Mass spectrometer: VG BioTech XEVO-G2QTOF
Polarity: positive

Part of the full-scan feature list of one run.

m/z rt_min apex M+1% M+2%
140.997 13.47 1.9e2 - -
126.973 13.47 1.4e2 - -
96.960 13.48 3.6e2 - -
169.981 13.48 3.2e2 - -
111.018 13.48 2.0e2 - -
147.931 13.49 1.9e2 - -
149.932 13.49 1.8e2 - -
145.957 13.49 1.7e2 - -
202.951 13.50 3.5e2 - -
258.890 13.50 2.3e2 - -
180.991 13.50 1.5e2 - -
160.965 13.50 1.4e2 - -
169.973 13.51 2.2e2 - -
163.966 13.51 1.2e2 - -
184.958 13.51 1.2e2 - -
161.972 13.52 1.8e2 - -
154.962 13.52 1.7e2 - -
137.965 13.52 1.2e2 - -
187.962 13.53 2.9e2 - -
171.995 13.53 2.5e2 - -
146.941 13.56 1.6e2 - -
114.970 13.56 1.3e2 - -
112.956 13.57 1.4e2 - -
183.982 13.57 1.4e2 - -
171.147 13.57 1.2e2 - -
158.005 13.58 2.2e2 - -
164.949 13.58 1.5e2 - -
136.952 13.59 3.1e2 - -
172.976 13.60 1.4e2 - -
183.991 13.60 1.3e2 - -
145.931 13.61 3.1e2 - -
161.968 13.62 2.1e2 - -
303.882 13.62 1.3e2 - -
143.956 13.62 3.4e2 - -
145.929 13.62 3.1e2 - -
156.967 13.62 2.5e2 - -
258.895 13.62 2.0e2 - -
140.995 13.62 1.4e2 - -
186.986 13.63 1.3e2 - -
202.953 13.64 2.0e2 - -
171.995 13.64 1.8e2 - -
131.968 13.64 1.5e2 - -
275.895 13.64 1.3e2 - -
164.948 13.64 3.4e2 - -
201.865 13.64 1.3e2 - -
114.968 13.64 1.2e2 - -
187.964 13.65 2.6e2 - -
176.973 13.65 1.4e2 - -
154.992 13.66 1.8e2 - -
137.964 13.67 1.4e2 - -
126.971 13.67 1.2e2 - -
89.939 13.67 1.3e2 - -
186.981 13.70 1.9e2 - -
235.869 13.70 1.4e2 - -
131.930 13.70 1.4e2 - -
187.961 13.71 2.3e2 - -
158.005 13.71 1.7e2 - -
114.970 13.72 1.4e2 - -
182.960 13.74 1.8e2 - -
169.973 13.74 1.7e2 - -
235.874 13.74 1.3e2 - -
172.979 13.74 1.4e2 - -
184.966 13.74 1.1e2 - -
164.951 13.75 2.2e2 - -
303.884 13.75 1.4e2 - -
171.996 13.75 1.2e2 - -
156.965 13.76 2.8e2 - -
128.970 13.76 1.3e2 - -
154.963 13.76 1.2e2 - -
176.973 13.77 1.4e2 - -
145.954 13.78 2.5e2 - -
114.963 13.78 2.1e2 - -
202.951 13.78 1.6e2 - -
153.126 13.78 1.4e2 - -
186.986 13.80 1.2e2 - -
258.888 13.80 2.0e2 - -
169.964 13.81 1.5e2 - -
111.966 13.81 1.2e2 - -
140.992 13.81 1.2e2 - -
158.001 13.82 2.4e2 - -
241.887 13.82 2.0e2 - -
186.978 13.82 2.0e2 - -
140.957 13.82 1.2e2 - -
147.927 13.85 1.5e2 - -
100.931 13.86 2.6e2 - -
161.969 13.86 2.7e2 - -
106.991 13.86 1.6e2 - -
182.963 13.87 2.8e2 - -
96.964 13.87 1.3e2 - -
171.996 13.87 1.2e2 - -
187.964 13.87 2.1e2 - -
157.971 13.87 1.4e2 - -
188.978 13.87 1.3e2 - -
131.930 13.87 1.2e2 - -
161.965 13.89 1.9e2 - -
258.884 13.89 1.4e2 - -
111.969 13.90 1.2e2 - -
263.865 13.90 1.1e2 - -
130.008 13.91 1.9e2 - -
116.949 13.91 1.3e2 - -
156.965 13.91 2.4e2 - -
241.886 13.91 1.7e2 - -
287.895 13.91 1.6e2 - -
172.977 13.91 1.3e2 - -
145.957 13.92 2.7e2 16 -
183.983 13.92 1.2e2 - -
158.002 13.93 2.1e2 - -
186.981 13.93 1.6e2 - -
145.930 13.94 3.0e2 - -
119.942 13.94 1.2e2 - -
246.863 13.94 1.5e2 - -
96.960 13.95 2.6e2 - -
131.969 13.95 1.2e2 - -
156.960 13.99 1.7e2 - -
106.992 13.99 1.6e2 - -
182.963 13.99 1.5e2 - -
276.896 13.99 1.4e2 - -
107.952 14.00 3.4e2 - -
147.930 14.00 1.2e2 - -
161.966 14.01 2.3e2 - -
183.983 14.02 1.4e2 - -
171.992 14.02 1.5e2 - -
182.959 14.03 2.3e2 - -
258.880 14.03 1.4e2 - -
180.988 14.03 1.4e2 - -
241.878 14.04 1.5e2 - -
246.860 14.04 1.5e2 - -
164.947 14.04 3.1e2 - -
100.932 14.04 2.1e2 - -
149.937 14.04 1.4e2 - -
145.952 14.06 1.9e2 - -
303.886 14.06 1.4e2 - -
117.934 14.07 3.9e2 - -
96.962 14.08 1.2e2 - -
143.962 14.09 3.2e2 - -
154.968 14.10 2.2e2 - -
187.956 14.10 2.1e2 - -
164.945 14.11 1.9e2 - -
169.979 14.11 1.7e2 - -
171.992 14.11 1.5e2 - -
186.976 14.11 2.8e2 - -
184.982 14.11 2.6e2 - -
96.958 14.11 1.9e2 - -
161.973 14.11 1.2e2 - -
182.961 14.14 2.0e2 - -
200.971 14.14 1.5e2 - -
89.937 14.14 1.3e2 - -
236.935 14.15 1.1e2 - -
140.992 14.15 1.3e2 - -
128.971 14.15 1.1e2 - -
161.969 14.16 1.7e2 - -
163.968 14.17 1.2e2 - -
246.861 14.17 1.2e2 - -
145.956 14.18 2.0e2 - -
158.001 14.19 1.8e2 - -
142.959 14.19 3.0e2 - -
130.008 14.19 1.9e2 - -
187.966 14.19 1.2e2 - -
106.992 14.20 1.2e2 - -
156.967 14.20 2.1e2 - -
154.972 14.20 1.2e2 - -
153.130 14.21 1.1e2 - -
145.955 14.22 1.8e2 - -
131.972 14.22 1.4e2 - -
158.004 14.23 2.5e2 - -
96.959 14.23 2.0e2 - -
131.968 14.23 1.9e2 - -
187.961 14.24 2.2e2 - -
303.883 14.24 1.3e2 - -
186.981 14.25 2.6e2 - -
145.953 14.25 2.2e2 - -
106.990 14.25 1.5e2 - -
145.924 14.25 1.2e2 - -
171.994 14.26 1.8e2 - -
128.969 14.26 1.4e2 - -
140.993 14.29 1.5e2 - -
171.989 14.29 1.4e2 - -
157.998 14.29 1.2e2 - -
169.974 14.29 1.3e2 - -
137.963 14.29 1.1e2 - -
154.990 14.31 1.7e2 - -
172.976 14.31 1.4e2 - -
112.957 14.31 1.4e2 - -
235.867 14.31 1.2e2 - -
100.932 14.31 1.1e2 - -
158.002 14.32 2.9e2 - -
145.959 14.32 1.3e2 - -
156.967 14.33 1.9e2 - -
263.867 14.34 1.4e2 - -
161.966 14.35 1.2e2 - -
182.959 14.35 1.6e2 - -
169.978 14.36 1.5e2 - -
146.938 14.37 3.1e2 - -
96.966 14.37 1.4e2 - -
171.995 14.38 1.8e2 - -
275.889 14.38 1.6e2 - -
202.949 14.38 1.2e2 - -
136.948 14.38 3.0e2 - -
139.968 14.38 2.3e2 - -
130.009 14.39 1.5e2 - -
